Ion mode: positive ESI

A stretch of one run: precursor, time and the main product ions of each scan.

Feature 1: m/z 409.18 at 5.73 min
very strong (50-100%)	409.183 327.158 345.169 391.177 373.164
strong (15-50%)	285.148 391.136 109.065 161.095 157.101 299.163 345.132 107.085 331.154 309.148 119.086 93.070 313.142

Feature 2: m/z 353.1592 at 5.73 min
very strong (50-100%)	335.148 289.143 317.138 353.158 271.133 243.138 229.122 275.127 307.154
strong (15-50%)	317.174 159.117 201.127 109.065 336.151 187.112 247.132 335.185 173.096

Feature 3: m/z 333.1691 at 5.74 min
very strong (50-100%)	333.170 315.159
strong (15-50%)	287.164 269.153 297.148 241.158 171.116 213.127 241.122 227.143 315.124 283.107 273.148 145.101 157.101 119.085 227.106 287.129

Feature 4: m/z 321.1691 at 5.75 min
very strong (50-100%)	321.169 303.159
strong (15-50%)	257.153 275.164 285.148 303.123 229.122 257.117 243.138 275.128 215.106 159.117 157.101 187.112 173.096 109.065 175.111 215.143

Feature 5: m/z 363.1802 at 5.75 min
very strong (50-100%)	363.181 345.169
strong (15-50%)	327.159 299.163 345.132 317.174 299.127 157.101 317.138 271.132 119.085 281.152 239.143 271.168 257.152 229.122 171.117 173.096

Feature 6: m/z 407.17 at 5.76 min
very strong (50-100%)	407.168 389.154
strong (15-50%)	371.148 343.154 325.142 361.165 389.206 325.179 135.080 297.147 157.101 371.186 255.138 315.159 173.096 343.190 95.085 107.085

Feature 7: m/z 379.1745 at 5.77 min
very strong (50-100%)	379.174 315.158 361.164
strong (15-50%)	343.153 297.148 269.153 333.169 255.137 241.122 287.164 107.085 187.112 301.142 157.101 325.143 109.065 145.101 273.148

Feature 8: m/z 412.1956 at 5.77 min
very strong (50-100%)	377.158 359.148 331.153
strong (15-50%)	395.171 313.142 349.164 285.148 317.138 303.158 412.200 341.137 359.187 271.133
medium (4-15%)	243.137 257.153 267.138 313.179 335.148

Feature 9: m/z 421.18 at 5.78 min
very strong (50-100%)	421.185
strong (15-50%)	267.119 403.177 385.162 357.170 377.194 403.256 339.160 311.107 161.096
medium (4-15%)	145.101 123.080 109.064 311.164 93.070 107.085 121.065 157.101

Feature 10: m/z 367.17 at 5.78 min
very strong (50-100%)	303.158 349.164 331.153 367.175 285.148 257.153 243.138
strong (15-50%)	313.142 109.065 145.101 303.122 350.165 107.085 321.169 119.085 171.117 201.127 159.117

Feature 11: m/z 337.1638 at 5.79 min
very strong (50-100%)	337.163 319.153 273.148 301.143
strong (15-50%)	291.158 231.138 171.117 255.138 245.153 213.127 157.101 227.143 173.096 217.122 259.133 119.085 199.111 185.132

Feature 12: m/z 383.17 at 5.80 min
very strong (50-100%)	301.143 319.154 365.159 347.148 315.227 348.151 337.164 366.161 187.145 247.166 273.148 123.080 214.144 259.132 107.086 133.101 329.137
strong (15-50%)	255.138

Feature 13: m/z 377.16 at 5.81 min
very strong (50-100%)	377.158
strong (15-50%)	359.148 313.143 331.153 285.148 341.138 359.186 295.132 341.175 267.138 253.123 313.179 93.070 173.096 197.133
medium (4-15%)	225.128 107.085 271.132

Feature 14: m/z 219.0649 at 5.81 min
very strong (50-100%)	175.075
strong (15-50%)	160.052 187.039 219.065
medium (4-15%)	143.049 205.049 159.044 145.101 91.054 201.102

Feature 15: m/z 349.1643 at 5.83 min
very strong (50-100%)	349.165 331.153 285.148
strong (15-50%)	313.143 303.159 257.153 267.138 243.137 171.117 157.101 229.122 225.127 331.191 183.117 159.117 173.096 81.070 119.085

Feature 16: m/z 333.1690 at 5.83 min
very strong (50-100%)	333.169 95.085 119.085 81.070 109.101 97.101 189.163
strong (15-50%)	83.086 315.158 105.070 165.091 107.085 269.153 133.101 287.163 297.147 93.070 123.117

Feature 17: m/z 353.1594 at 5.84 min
very strong (50-100%)	335.148 289.143 353.157 317.138 243.138 271.133 307.153
strong (15-50%)	229.122 261.148 201.127 247.131 173.096 317.174 175.111 107.085 109.065 336.150 275.127

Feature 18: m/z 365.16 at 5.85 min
very strong (50-100%)	365.158 347.149 301.143
strong (15-50%)	135.080 319.154 255.138 329.138 283.133 107.085 347.186 329.175 273.148 171.116 283.169 213.127 241.122 199.111 259.131

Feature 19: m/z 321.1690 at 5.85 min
very strong (50-100%)	321.169 303.159 257.153
strong (15-50%)	285.148 275.164 303.122 275.128 157.101 215.143 243.138 215.107 229.122 145.101 159.117 261.148 109.065 119.085 171.117

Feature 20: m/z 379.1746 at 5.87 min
very strong (50-100%)	379.174 361.165 315.158
strong (15-50%)	343.154 297.148 269.153 333.169 301.143 255.137 157.101 273.148 107.085 145.101 287.163 241.121 171.117 227.107 199.111

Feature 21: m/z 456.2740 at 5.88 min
very strong (50-100%)	438.263 456.273
strong (15-50%)	258.185 420.253 274.180
medium (4-15%)	402.242 421.192 104.107 403.177 357.170 375.182 385.163 257.178 421.145 110.096 248.201 163.075 375.139

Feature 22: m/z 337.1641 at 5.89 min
very strong (50-100%)	337.165 273.148 319.154 301.143 291.158
strong (15-50%)	231.137 255.138 107.085 213.127 245.153 171.116 259.132 145.101 157.101 277.143 159.117 119.085 217.122

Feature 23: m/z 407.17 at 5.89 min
very strong (50-100%)	407.169
strong (15-50%)	389.154 343.153 389.205 361.165 371.144 325.143 343.191 371.188 119.086 325.180 255.138 297.148 161.096 93.070 107.085
medium (4-15%)	315.159 173.096

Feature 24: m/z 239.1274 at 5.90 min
very strong (50-100%)	239.127
strong (15-50%)	197.117 193.122 221.117
medium (4-15%)	141.054 179.106 175.111 123.080 107.085 135.116 137.060 133.101 109.101 203.106 193.086 183.065 161.096 109.065

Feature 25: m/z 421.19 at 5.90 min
very strong (50-100%)	421.186
strong (15-50%)	403.173 357.169 385.163 339.158 375.179 119.085 227.107 109.065 135.080 95.085 147.081 95.049 311.163 161.096 173.096 81.070 269.153

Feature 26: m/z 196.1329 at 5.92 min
very strong (50-100%)	178.122 196.133
medium (4-15%)	150.091 164.070 113.963

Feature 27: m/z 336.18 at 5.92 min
very strong (50-100%)	336.180 318.170
strong (15-50%)	161.096 319.153 190.086 300.160
medium (4-15%)	301.143 107.085 163.112 304.190 135.117 85.065 273.148 95.085 255.137 84.081 272.166 318.138

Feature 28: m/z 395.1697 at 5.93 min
very strong (50-100%)	377.156 331.153 313.142 359.146 285.148
strong (15-50%)	157.101 271.132 341.137 349.164 377.197 93.070 107.085 109.065 243.137 359.186 317.138 83.049 175.111

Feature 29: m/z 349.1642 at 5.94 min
very strong (50-100%)	349.165 331.154 285.148
strong (15-50%)	303.159 313.142 257.153 243.138 331.191 119.085 267.138 159.117 225.127 239.143 171.116 313.179 157.101 161.096 145.101

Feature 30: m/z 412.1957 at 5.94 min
very strong (50-100%)	377.159 331.153 359.148 395.170
strong (15-50%)	349.164 313.142 285.148 341.138 317.138 359.186 303.159 289.142 313.179 243.138 335.148 295.132
medium (4-15%)	377.197 267.138

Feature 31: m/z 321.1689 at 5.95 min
very strong (50-100%)	321.169 303.159
strong (15-50%)	285.148 257.153 275.164 243.138 303.123 261.149 229.122 159.117 257.117 215.144 145.101 275.128 157.101 215.108 119.085 107.085

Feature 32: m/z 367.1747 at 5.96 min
very strong (50-100%)	349.164 367.173 331.153 303.159 285.148
strong (15-50%)	243.138 321.170 119.086 135.080 257.153 313.142 350.166 303.123 289.143 157.101 83.049 229.123 201.127

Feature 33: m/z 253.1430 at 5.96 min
very strong (50-100%)	235.132 253.142 207.138
strong (15-50%)	217.122 193.122 189.127 97.065 175.111 123.080 151.075 107.085 133.101 147.117 165.127 119.085
medium (4-15%)	93.070 151.112 161.096

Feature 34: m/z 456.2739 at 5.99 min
very strong (50-100%)	438.263
strong (15-50%)	258.185 456.272 420.253 274.180 402.242
medium (4-15%)	257.177 110.096 248.201

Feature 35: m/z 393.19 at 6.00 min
very strong (50-100%)	393.192 375.181 375.142 329.175 357.169
strong (15-50%)	329.137 301.143 283.132 347.148 311.164 119.085 135.080 283.168 107.085 269.153 311.126 241.122 255.138

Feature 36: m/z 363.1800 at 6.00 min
very strong (50-100%)	363.180 345.170
strong (15-50%)	299.163 327.158 317.175 345.132 271.167 317.138 303.159 285.148 239.143 183.117 299.127 157.101 281.153 107.085 215.106 171.116

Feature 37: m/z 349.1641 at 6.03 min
very strong (50-100%)	349.164 331.154 285.148
strong (15-50%)	303.159 313.143 257.153 243.137 331.190 289.143 225.127 267.138 171.117 271.133 197.132 159.117 157.101 107.086 145.101

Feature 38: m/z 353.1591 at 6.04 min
very strong (50-100%)	289.143 335.148 353.157 317.137 317.175 271.133 243.138 307.153 187.112
strong (15-50%)	109.065 229.122 107.085 215.106 275.128 261.148 119.085 145.101 133.101

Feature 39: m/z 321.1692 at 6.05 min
very strong (50-100%)	321.169 303.158
strong (15-50%)	257.153 285.148 275.163 243.137 261.148 303.122 275.127 215.143 173.096 175.111 145.101 157.101 171.117 229.122 119.085 257.116

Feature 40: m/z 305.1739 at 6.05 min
very strong (50-100%)	305.174
strong (15-50%)	287.164 221.117 243.138 287.100 259.132 245.152
medium (4-15%)	269.153 199.112 259.169 227.142 157.101 287.129 121.101 241.158 171.117 213.127 145.101

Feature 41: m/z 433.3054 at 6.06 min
very strong (50-100%)	433.306
strong (15-50%)	164.107 415.295
medium (4-15%)	98.060 397.284
weak (0-4%)	176.107 114.091 178.122 166.123 121.101 93.070 136.112 133.101 415.170 107.085 369.170

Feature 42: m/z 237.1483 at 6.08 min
very strong (50-100%)	237.148
strong (15-50%)	159.117 219.138
medium (4-15%)	181.086 177.127 163.075 135.080 191.107 219.101 121.065 131.085 107.085 149.096 173.132 93.070 109.065 121.101 177.091

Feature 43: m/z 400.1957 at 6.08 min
very strong (50-100%)	365.158 347.147 319.153
strong (15-50%)	301.142 337.163 204.174 383.169 273.147 305.137 347.185 365.196 329.137 351.144 259.132 287.127 329.174 255.137 107.086

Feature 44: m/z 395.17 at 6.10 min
very strong (50-100%)	331.153 377.158 359.148 313.142 285.148
strong (15-50%)	109.065 313.179 271.133 157.101 145.101 119.085 135.080 359.186 107.085 349.164 243.138 199.112 171.117

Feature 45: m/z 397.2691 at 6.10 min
very strong (50-100%)	397.269 279.243
strong (15-50%)	297.253 379.259
medium (4-15%)	244.206 182.154 98.096
weak (0-4%)	261.232 262.216 152.143

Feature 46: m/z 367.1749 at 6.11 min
very strong (50-100%)	349.164 331.153 367.174 303.158 285.148 257.153 321.170
strong (15-50%)	243.138 161.096 187.112 107.085 350.163 313.142 135.080 229.122 133.101 173.096 145.101

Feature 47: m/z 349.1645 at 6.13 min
very strong (50-100%)	349.164 331.154 285.148
strong (15-50%)	303.159 313.142 257.153 267.137 243.138 171.116 157.101 215.107 313.179 271.133 197.132 119.085 331.190 145.101 187.112

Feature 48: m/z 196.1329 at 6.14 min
very strong (50-100%)	178.122 196.133
medium (4-15%)	150.091 113.964

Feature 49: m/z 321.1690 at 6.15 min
very strong (50-100%)	321.169 303.158
strong (15-50%)	285.148 257.153 275.164 261.148 215.143 303.122 243.138 187.112 157.101 201.127 145.101 161.096 171.117 119.085 229.122 173.132

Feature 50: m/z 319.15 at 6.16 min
very strong (50-100%)	319.153
strong (15-50%)	301.143 273.148 255.137 269.127 301.179 171.117 185.132 213.127 157.101 159.117 259.131 227.143 283.133 145.101 283.164 231.137 203.107

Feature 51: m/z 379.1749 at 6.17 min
very strong (50-100%)	379.173 361.164 315.158
strong (15-50%)	343.154 333.169 297.148 269.153 287.163 145.101 301.143 273.148 255.138 109.065 173.096 107.085 227.142 325.143 361.202

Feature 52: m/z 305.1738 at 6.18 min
very strong (50-100%)	305.174 287.164
strong (15-50%)	269.153 259.132 157.101 287.128 259.169 199.111 245.153 171.117 159.117 241.158 185.132 213.127 133.101 145.101 241.122 231.101

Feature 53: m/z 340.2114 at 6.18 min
very strong (50-100%)	322.201 304.190
strong (15-50%)	91.054 131.085 305.138 323.148 105.070 119.085 93.070 286.179 145.101 117.070 305.174 79.054
medium (4-15%)	157.101 277.143 129.070 81.070

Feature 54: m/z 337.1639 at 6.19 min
very strong (50-100%)	337.164 319.153 273.148 301.143
strong (15-50%)	291.159 255.138 231.138 245.154 259.133 171.117 145.101 107.085 185.132 157.101 301.179 227.143 213.127 159.117

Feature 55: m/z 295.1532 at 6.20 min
very strong (50-100%)	295.152 231.138 277.143 259.135
strong (15-50%)	189.127 119.085 249.149 217.122 107.085 121.101 175.111 145.101 171.117 135.080 133.101 95.085 235.132 149.096

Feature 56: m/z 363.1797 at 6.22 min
very strong (50-100%)	363.180 345.170 299.164 327.159
strong (15-50%)	317.174 271.169 281.153 345.132 299.127 171.117 105.070 119.086 145.101 285.148 257.153 133.101 199.112 173.096

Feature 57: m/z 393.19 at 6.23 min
very strong (50-100%)	393.189 375.182 357.169
strong (15-50%)	329.174 311.163 133.101 375.135 329.137 119.085 301.143 135.080 283.132 347.186 241.122 81.070 109.065 189.091 123.080

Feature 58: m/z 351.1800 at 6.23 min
very strong (50-100%)	351.175 333.169
strong (15-50%)	287.164 315.158 269.153 333.131 159.117 305.173 259.133 287.127 133.101 107.085 171.117 145.101 109.065 245.153 119.085 157.101

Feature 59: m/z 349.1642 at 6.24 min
very strong (50-100%)	349.163 331.153 285.148
strong (15-50%)	303.158 313.143 313.179 257.153 331.190 243.138 145.101 171.117 267.138 173.096 157.101 239.143 229.122 197.132 289.143

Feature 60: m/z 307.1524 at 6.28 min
very strong (50-100%)	307.151
medium (4-15%)	289.142 289.179 261.147 243.137 249.109 177.089 145.101 119.085 271.168 201.127 159.116 271.132 135.080 155.106 187.111 173.096 133.101

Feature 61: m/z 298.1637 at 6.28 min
very strong (50-100%)	281.138
strong (15-50%)	263.127 217.122 235.132
medium (4-15%)	151.075 135.080 189.127

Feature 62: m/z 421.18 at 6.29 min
very strong (50-100%)	421.181
strong (15-50%)	403.173 385.162 339.158 161.129 357.169 119.086 133.101 107.085 109.065 93.070 105.070 187.112 145.101 311.163 157.102 329.176 95.049

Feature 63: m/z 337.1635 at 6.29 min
very strong (50-100%)	337.164 319.153 273.148 301.143
strong (15-50%)	291.158 245.153 255.138 231.138 259.132 227.143 107.085 157.101 159.117 319.190 171.116 145.101 185.132 213.127

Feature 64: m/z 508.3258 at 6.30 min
very strong (50-100%)	508.327 490.315 110.096
strong (15-50%)	472.305
medium (4-15%)	434.326
weak (0-4%)	416.315 93.070 81.070

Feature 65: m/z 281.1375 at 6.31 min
very strong (50-100%)	281.137 217.122 263.127 235.132
strong (15-50%)	151.075 203.106 189.127 175.111 119.085 221.116 135.080 245.116 107.085 133.101 263.163 161.096 147.117 264.232

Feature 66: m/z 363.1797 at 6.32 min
very strong (50-100%)	363.180 345.169 299.163
strong (15-50%)	327.158 317.174 281.153 345.132 285.147 119.085 257.153 271.168 299.127 317.137 123.080 157.102 199.111 145.101 171.117

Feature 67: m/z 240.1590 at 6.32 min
very strong (50-100%)	223.133
strong (15-50%)	205.122 139.075 240.158 149.060 111.080
medium (4-15%)	177.127 83.049 123.080 208.133 93.070 167.070 121.065 113.060 95.085 125.096 159.117 163.111

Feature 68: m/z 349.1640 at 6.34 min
very strong (50-100%)	349.163 331.153 285.148 303.158
strong (15-50%)	313.143 243.138 331.190 257.154 267.137 157.101 313.179 171.116 187.112 239.142 299.102 285.184 271.132 289.143

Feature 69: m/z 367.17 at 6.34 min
very strong (50-100%)	349.164 303.159 331.153 367.171 285.148 321.170
strong (15-50%)	350.166 243.138 313.143 257.153 107.085 109.065 119.085 157.101 332.155 187.111 123.080 159.117

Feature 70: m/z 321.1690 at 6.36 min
very strong (50-100%)	321.169 303.159 261.148 257.153
strong (15-50%)	275.164 285.148 257.126 303.128 243.138 171.117 215.143 105.070 157.101 173.096 187.112 145.101 107.085 229.121

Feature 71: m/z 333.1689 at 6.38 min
very strong (50-100%)	333.169 315.158
strong (15-50%)	287.164 269.153 297.148 145.101 107.086 157.101 315.122 119.086
medium (4-15%)	173.096 199.112 213.127 241.159 159.117 149.096 143.086 227.143

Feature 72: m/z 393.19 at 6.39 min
very strong (50-100%)	393.189 375.180 329.175 357.169
strong (15-50%)	375.141 311.164 107.086 145.101 171.117 283.168 119.086 269.153 161.096 93.070 159.117 315.159 109.065 339.158

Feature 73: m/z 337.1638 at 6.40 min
very strong (50-100%)	337.163 319.154 273.148
strong (15-50%)	301.142 291.158 245.154 231.138 259.132 119.085 213.127 255.137 107.085 157.101 227.143 161.096 109.065 277.143 135.080

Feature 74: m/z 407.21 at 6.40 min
very strong (50-100%)	407.207 389.157 93.070
strong (15-50%)	389.197 343.190 371.188 145.101 157.101 105.070 95.049 107.085 343.154 361.161 119.085 133.101 371.145 325.179 297.147
